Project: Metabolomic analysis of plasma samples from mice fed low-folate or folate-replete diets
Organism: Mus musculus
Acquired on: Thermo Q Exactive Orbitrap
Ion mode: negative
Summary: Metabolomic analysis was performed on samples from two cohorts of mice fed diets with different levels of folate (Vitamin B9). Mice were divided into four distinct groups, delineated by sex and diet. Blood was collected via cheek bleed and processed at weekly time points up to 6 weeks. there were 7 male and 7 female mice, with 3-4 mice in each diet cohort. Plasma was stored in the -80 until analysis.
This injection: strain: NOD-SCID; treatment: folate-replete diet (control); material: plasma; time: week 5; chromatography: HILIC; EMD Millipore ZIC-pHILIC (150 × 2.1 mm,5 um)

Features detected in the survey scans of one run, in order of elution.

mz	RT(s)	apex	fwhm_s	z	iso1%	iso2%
290.089	520	6.2e4	8	-	-	-
154.870	520	6.1e4	15	-	-	-
348.088	520	3.5e4	9	-	-	-
148.864	520	3.3e4	7	-	-	-
160.062	520	3.1e4	8	-	-	-
208.099	520	2.8e4	11	-	-	-
140.036	520	2.5e4	13	-	-	-
152.872	521	7.8e4	15	-	-	-
215.812	521	6.7e4	27	-	-	-
258.983	521	6.4e4	23	-	-	-
280.104	521	6.4e4	19	-	-	-
342.132	521	4.5e4	11	-	-	-
280.237	521	3.5e4	63	-	-	-
250.948	521	2.5e4	23	-	-	-
201.803	522	5.4e4	21	-	-	-
202.073	522	4.8e4	13	-	-	-
189.089	522	4.4e4	8	-	-	-
116.960	522	4.1e4	20	-	-	-
285.027	522	3.1e4	5	-	-	-
420.964	522	2.4e4	5	-	-	-
199.806	523	2.0e5	21	-	-	-
215.025	523	1.8e5	9	-	-	-
173.829	523	1.8e5	22	-	-	-
418.967	523	7.7e4	8	-	-	-
807.110	523	5.7e4	12	-	-	-
276.997	523	5.6e4	17	-	-	-
340.990	523	5.1e4	9	-	-	-
215.118	523	4.9e4	27	-	-	-
83.014	523	4.5e4	11	-	-	-
185.119	523	3.4e4	43	-	-	-
870.593	523	3.4e4	24	-	-	-
193.816	523	3.1e4	18	-	-	-
203.083	523	2.5e4	9	-	-	-
118.051	524	2.2e5	4	-	-	-
176.827	524	1.4e5	21	-	-	-
224.013	524	9.7e4	9	-	-	-
425.065	524	9.4e4	6	-	-	-
226.011	524	3.9e4	19	-	-	-
118.970	524	3.1e4	5	-	-	-
145.124	524	2.3e4	59	-	-	-
255.823	526	1.7e5	8	-	-	-
257.820	526	1.3e5	8	-	-	-
217.812	526	7.2e4	27	-	-	-
128.973	526	4.2e4	12	-	-	-
322.084	526	2.9e4	12	-	-	-
848.604	526	2.8e4	11	-	-	-
139.077	526	2.4e4	12	-	-	-
105.056	526	2.1e4	13	-	-	-
275.000	527	1.2e5	18	-	-	-
116.973	527	6.1e4	12	-	-	-
222.805	527	5.4e4	36	-	-	-
259.817	527	5.3e4	8	-	-	-
222.810	527	4.4e4	23	-	-	-
256.990	527	2.9e4	9	-	-	-
128.072	527	2.7e4	7	-	-	-
176.010	528	1.4e5	9	-	-	-
253.915	528	5.9e4	7	-	-	-
84.009	528	4.2e4	56	-	-	-
122.033	528	3.6e4	30	-	-	-
257.034	528	3.6e4	14	-	-	-
220.813	528	3.4e4	39	-	-	-
467.066	528	3.2e4	9	-	-	-
449.055	528	3.0e4	5	-	-	-
234.042	528	2.5e4	6	-	-	-
200.042	529	6.3e4	7	-	-	-
178.007	529	5.4e4	8	-	-	-
370.988	529	4.6e4	34	-	-	-
424.070	529	3.9e4	9	-	-	-
264.102	529	3.6e4	5	-	-	-
158.044	529	3.3e4	9	-	-	-
200.174	529	2.7e4	23	-	-	-
125.061	529	2.2e4	9	-	-	-
200.054	530	2.0e5	10	-	-	-
259.092	530	1.7e5	8	-	-	-
212.055	530	1.4e5	9	-	-	-
212.021	530	6.3e4	13	-	-	-
307.095	530	5.7e4	8	-	-	-
186.039	530	4.8e4	7	-	-	-
300.040	530	3.8e4	41	-	-	-
221.183	530	3.7e4	50	-	-	-
251.919	530	3.5e4	9	-	-	-
343.107	530	2.7e4	8	-	-	-
86.970	530	2.3e4	9	-	-	-
295.103	531	9.9e4	9	-	-	-
323.080	531	9.6e4	23	-	-	-
887.921	531	7.9e4	17	-	-	-
508.146	531	4.4e4	5	-	-	-
329.140	531	3.6e4	9	-	-	-
117.056	531	3.3e4	168	-	-	-
396.167	531	3.0e4	20	-	-	-
281.074	531	2.9e4	6	-	-	-
206.047	531	2.4e4	14	-	-	-
116.080	531	2.1e4	14	-	-	-
303.126	533	2.5e5	13	-	-	-
165.020	533	2.0e5	5	1	16	-
306.101	533	1.7e5	12	1	18	102
340.126	533	7.7e4	8	-	-	-
292.017	533	6.6e4	10	-	-	-
159.067	533	6.3e4	77	-	-	-
807.202	533	5.5e4	10	-	-	-
